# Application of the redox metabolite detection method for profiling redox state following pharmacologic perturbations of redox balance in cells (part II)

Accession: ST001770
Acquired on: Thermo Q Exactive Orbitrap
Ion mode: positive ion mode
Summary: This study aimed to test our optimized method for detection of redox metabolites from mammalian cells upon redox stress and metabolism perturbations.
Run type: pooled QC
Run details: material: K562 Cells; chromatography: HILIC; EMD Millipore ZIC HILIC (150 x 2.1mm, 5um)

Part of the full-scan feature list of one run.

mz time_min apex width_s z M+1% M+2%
168.065 3.73 4.9e5 13 - - -
150.055 3.73 2.6e5 11 - - -
868.886 3.73 2.4e5 9 - - -
124.087 3.76 4.2e6 21 - - -
846.904 3.76 4.4e5 11 1 41 -
440.943 3.76 3.2e5 13 - - -
157.170 3.76 3.1e5 69 - - -
532.015 3.76 1.9e5 22 - - -
74.096 3.80 5.1e6 9 - - -
836.914 3.80 7.0e5 11 1 34 24
630.049 3.83 5.0e5 11 1 22 -
335.105 3.87 1.0e7 21 1 17 4
419.964 3.90 3.1e6 38 - - -
434.935 3.90 2.5e6 43 - - -
178.986 3.90 2.1e5 45 - - -
491.982 3.98 3.0e5 34 1 24 -
421.958 3.98 2.7e5 36 - - -
124.087 4.08 3.5e6 8 - - -
414.005 4.12 2.8e8 21 1 17 8
442.037 4.12 1.0e7 23 1 18 8
809.977 4.12 4.7e6 19 1 35 25
378.968 4.12 2.4e6 21 1 18 8
396.979 4.12 4.2e5 19 - - -
103.500 4.12 2.7e5 23 - - -
313.175 4.12 1.8e5 308 - - -
413.976 4.15 1.9e6 21 1 13 -
413.982 4.15 1.3e6 21 - - -
336.023 4.15 4.4e5 28 - - -
417.996 4.15 3.0e5 23 1 28 -
818.929 4.15 1.9e5 38 - - -
511.138 4.22 2.4e5 28 - - -
440.267 4.22 1.9e5 71 - - -
418.961 4.29 2.0e7 38 - - -
420.955 4.29 1.5e6 38 - - -
337.031 4.29 1.9e5 26 - - -
220.118 4.33 4.7e7 15 1 10 1
814.932 4.33 8.5e6 38 1 34 22
309.126 4.33 1.3e6 19 1 13 5
202.107 4.33 1.1e6 15 1 7 -
136.062 4.33 4.7e5 17 - - -
